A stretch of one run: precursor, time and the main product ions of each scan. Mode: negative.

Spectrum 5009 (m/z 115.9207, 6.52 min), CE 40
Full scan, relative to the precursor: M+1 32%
115.921=100.00, 99.926=39.89, 62.152=2.40, 96.282=2.32, 59.268=2.28

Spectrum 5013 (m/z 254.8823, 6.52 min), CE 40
80.917=100.00, 78.919=6.91, 61.988=5.50

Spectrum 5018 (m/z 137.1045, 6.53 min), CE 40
99.926=100.00, 137.104=82.04, 92.080=15.65, 80.015=13.47, 59.061=13.33

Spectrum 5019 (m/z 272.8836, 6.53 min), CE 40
116.929=100.00, 272.884=28.25, 80.917=17.72

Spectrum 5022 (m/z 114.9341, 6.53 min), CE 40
114.934=100.00, 97.931=31.23, 104.759=1.52, 68.427=1.39, 78.811=1.38, 92.327=1.33, 50.106=1.31

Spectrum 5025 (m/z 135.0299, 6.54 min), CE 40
99.926=100.00

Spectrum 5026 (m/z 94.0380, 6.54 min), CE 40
94.038=100.00, 76.970=33.40, 53.149=2.16, 51.815=2.15, 75.990=2.14, 61.597=2.12, 82.609=2.11, 80.304=1.96

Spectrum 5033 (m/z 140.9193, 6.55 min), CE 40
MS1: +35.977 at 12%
78.919=100.00, 107.339=67.36, 50.864=60.29, 53.291=52.19

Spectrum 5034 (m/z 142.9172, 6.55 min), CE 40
80.917=100.00, 127.433=75.08, 50.266=74.88, 53.636=73.00, 61.207=70.99, 87.469=68.00, 91.936=65.08

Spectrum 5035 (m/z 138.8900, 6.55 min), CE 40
138.889=100.00, 115.921=8.67, 101.924=7.97, 109.025=6.08, 114.121=3.39

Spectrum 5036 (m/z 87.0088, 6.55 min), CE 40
78.959=100.00, 87.009=80.11

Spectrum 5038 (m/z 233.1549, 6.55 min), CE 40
233.155=100.00, 80.917=31.67, 151.026=31.01, 214.914=11.33, 108.020=2.75, 152.030=2.14, 217.127=1.93, 102.079=1.80, 91.010=1.78

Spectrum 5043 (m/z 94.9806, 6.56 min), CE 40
77.970=100.00

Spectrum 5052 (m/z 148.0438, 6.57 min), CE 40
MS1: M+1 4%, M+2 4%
100.743=100.00, 59.332=95.70, 67.566=93.46, 66.563=90.72, 51.470=85.50

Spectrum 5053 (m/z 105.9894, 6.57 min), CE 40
59.996=100.00, 78.959=11.37, 105.990=10.48

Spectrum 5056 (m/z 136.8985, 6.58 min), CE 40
99.926=100.00, 110.973=12.82

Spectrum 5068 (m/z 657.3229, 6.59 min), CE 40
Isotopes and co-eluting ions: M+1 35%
657.318=100.00, 130.088=85.50, 170.058=40.23, 109.042=36.40, 209.094=34.13, 127.051=32.74, 98.025=30.30, 570.924=29.76, 166.089=29.37, 340.189=29.30

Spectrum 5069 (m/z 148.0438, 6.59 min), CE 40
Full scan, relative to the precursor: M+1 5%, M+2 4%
138.894=100.00, 75.313=85.64, 83.017=78.71

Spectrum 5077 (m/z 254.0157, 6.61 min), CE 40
61.988=100.00, 78.919=28.30, 80.917=27.95, 115.921=13.67, 166.055=13.24, 78.959=7.56, 196.063=6.22, 198.104=5.55, 199.190=4.46, 137.129=4.44

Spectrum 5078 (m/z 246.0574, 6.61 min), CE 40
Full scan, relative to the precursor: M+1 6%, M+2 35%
196.065=100.00, 166.054=83.89, 184.002=62.50, 115.921=61.82, 79.957=35.42, 100.934=32.79, 227.942=16.93, 198.061=12.76, 99.926=11.13, 168.050=10.81

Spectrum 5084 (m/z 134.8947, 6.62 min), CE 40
134.895=100.00, 99.926=4.92, 117.026=0.77, 126.982=0.73, 74.892=0.67, 106.060=0.67, 54.974=0.59

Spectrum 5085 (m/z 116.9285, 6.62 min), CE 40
100.926=100.00

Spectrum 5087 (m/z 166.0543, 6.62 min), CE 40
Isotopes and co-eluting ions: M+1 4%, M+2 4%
68.996=100.00, 79.957=68.21, 80.957=10.91, 80.965=4.15

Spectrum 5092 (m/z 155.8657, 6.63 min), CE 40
155.866=100.00, 132.156=2.43, 84.375=1.97

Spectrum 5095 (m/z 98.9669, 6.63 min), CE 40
60.993=100.00, 97.114=69.24, 82.979=64.11

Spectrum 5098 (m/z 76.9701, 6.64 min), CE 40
76.970=100.00, 59.967=2.43, 59.985=0.52

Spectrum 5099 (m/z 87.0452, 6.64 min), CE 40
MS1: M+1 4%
87.045=100.00, 78.959=36.01

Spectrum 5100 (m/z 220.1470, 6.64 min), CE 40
220.148=100.00, 205.124=25.86, 148.053=7.68, 80.975=4.31, 55.036=1.45, 55.044=1.17, 123.971=1.08, 55.039=1.05

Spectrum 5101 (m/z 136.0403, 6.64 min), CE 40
100.926=100.00, 99.926=26.45, 109.942=14.19

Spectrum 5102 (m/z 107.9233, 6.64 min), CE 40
99.926=100.00, 100.926=8.84, 81.803=7.17, 74.254=6.81, 51.733=6.76

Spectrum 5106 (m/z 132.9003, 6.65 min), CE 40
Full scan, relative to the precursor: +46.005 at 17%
132.900=100.00, 97.931=5.36

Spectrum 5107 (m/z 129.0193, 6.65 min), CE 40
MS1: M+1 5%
72.605=100.00, 107.335=96.83, 85.071=95.63, 91.379=89.08, 50.456=86.26

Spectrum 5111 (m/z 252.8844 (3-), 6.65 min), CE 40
78.919=100.00, 78.959=8.01, 196.895=7.67, 179.892=7.59, 178.884=4.50

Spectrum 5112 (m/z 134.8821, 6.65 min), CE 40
99.926=100.00

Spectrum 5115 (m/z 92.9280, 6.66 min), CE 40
65.040=100.00, 74.991=44.48, 92.928=33.01, 76.988=21.73

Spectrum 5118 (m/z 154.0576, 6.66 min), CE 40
127.026=100.00, 85.004=57.70, 154.058=33.65, 78.959=26.37, 105.051=24.00

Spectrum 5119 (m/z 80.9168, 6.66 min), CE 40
80.917=100.00, 80.965=4.38, 80.975=0.63

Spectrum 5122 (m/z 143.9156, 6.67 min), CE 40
99.926=100.00, 62.451=13.94, 79.245=12.32

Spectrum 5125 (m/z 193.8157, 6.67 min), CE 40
158.847=100.00, 193.816=28.66, 175.900=23.56, 185.064=8.91

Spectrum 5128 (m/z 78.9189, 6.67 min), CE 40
78.919=100.00, 78.959=8.17, 78.967=2.08

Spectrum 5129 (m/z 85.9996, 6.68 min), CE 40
86.000=100.00, 78.623=3.80, 73.293=3.70, 79.687=3.08, 56.624=2.94

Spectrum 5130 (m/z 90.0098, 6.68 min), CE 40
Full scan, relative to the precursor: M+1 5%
90.010=100.00, 52.326=1.14, 82.557=1.04, 64.321=1.03

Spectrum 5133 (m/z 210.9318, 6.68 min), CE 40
152.996=100.00, 78.959=26.88, 99.926=22.89, 167.144=19.69, 82.998=17.87

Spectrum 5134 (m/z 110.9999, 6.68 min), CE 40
111.000=100.00, 65.999=47.34

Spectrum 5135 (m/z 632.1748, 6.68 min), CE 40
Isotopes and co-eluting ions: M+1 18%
570.178=100.00, 602.168=93.60, 155.839=48.80, 249.154=46.83, 193.913=43.63, 398.724=42.90

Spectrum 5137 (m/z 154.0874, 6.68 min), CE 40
127.026=100.00, 85.005=73.61, 154.088=73.29, 105.051=25.00, 78.959=21.16, 102.031=8.26, 110.062=7.14, 88.000=6.56, 140.103=5.47, 107.949=5.29

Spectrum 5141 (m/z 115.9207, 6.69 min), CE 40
115.921=100.00, 99.926=32.64, 87.273=2.39, 57.102=2.34, 53.389=2.20, 66.865=2.07, 74.103=1.83

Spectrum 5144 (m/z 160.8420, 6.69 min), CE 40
160.842=100.00, 59.014=47.61, 143.890=43.71, 116.929=39.64, 128.871=39.64, 143.035=33.84, 85.029=29.19, 71.014=24.49, 131.035=23.41, 60.993=22.98

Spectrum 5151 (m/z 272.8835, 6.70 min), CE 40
116.929=100.00, 272.884=35.86, 80.917=11.14

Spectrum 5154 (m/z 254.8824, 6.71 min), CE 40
80.917=100.00, 78.919=9.44

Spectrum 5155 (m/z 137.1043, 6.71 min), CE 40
99.926=100.00, 101.925=16.57, 79.040=12.57

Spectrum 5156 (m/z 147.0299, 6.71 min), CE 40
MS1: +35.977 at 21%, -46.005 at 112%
147.028=100.00, 102.994=95.77, 109.110=87.62, 52.982=87.21

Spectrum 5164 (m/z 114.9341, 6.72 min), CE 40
114.934=100.00, 97.931=32.03, 71.050=2.58

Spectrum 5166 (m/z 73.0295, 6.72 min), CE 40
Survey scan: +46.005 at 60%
73.030=100.00, 52.038=2.64, 65.195=2.61, 64.310=2.16

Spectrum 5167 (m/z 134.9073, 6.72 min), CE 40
99.926=100.00, 116.938=13.34

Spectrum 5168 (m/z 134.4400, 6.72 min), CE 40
99.926=100.00

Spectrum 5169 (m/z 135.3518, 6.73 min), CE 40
99.926=100.00, 102.160=44.53, 57.468=38.79, 78.679=38.39, 50.314=38.32, 73.657=37.58

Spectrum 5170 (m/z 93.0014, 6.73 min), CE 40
65.040=100.00, 74.991=38.44, 76.988=24.22

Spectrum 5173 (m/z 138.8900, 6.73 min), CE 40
138.889=100.00, 101.923=4.86, 109.024=2.25, 87.064=1.16, 59.886=1.05

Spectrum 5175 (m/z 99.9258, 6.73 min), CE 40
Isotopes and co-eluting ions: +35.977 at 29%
99.926=100.00, 58.030=7.71, 51.605=2.72, 57.146=2.44

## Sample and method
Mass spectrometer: Thermo Q Exactive HF-X Orbitrap
Method: negative ion data-dependent MS/MS
Run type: pooled QC
Sample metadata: chromatography: HILIC; SeQuant ZIC- pHILIC (150 x 2.1mm,5um); material: Blood (serum)
Title: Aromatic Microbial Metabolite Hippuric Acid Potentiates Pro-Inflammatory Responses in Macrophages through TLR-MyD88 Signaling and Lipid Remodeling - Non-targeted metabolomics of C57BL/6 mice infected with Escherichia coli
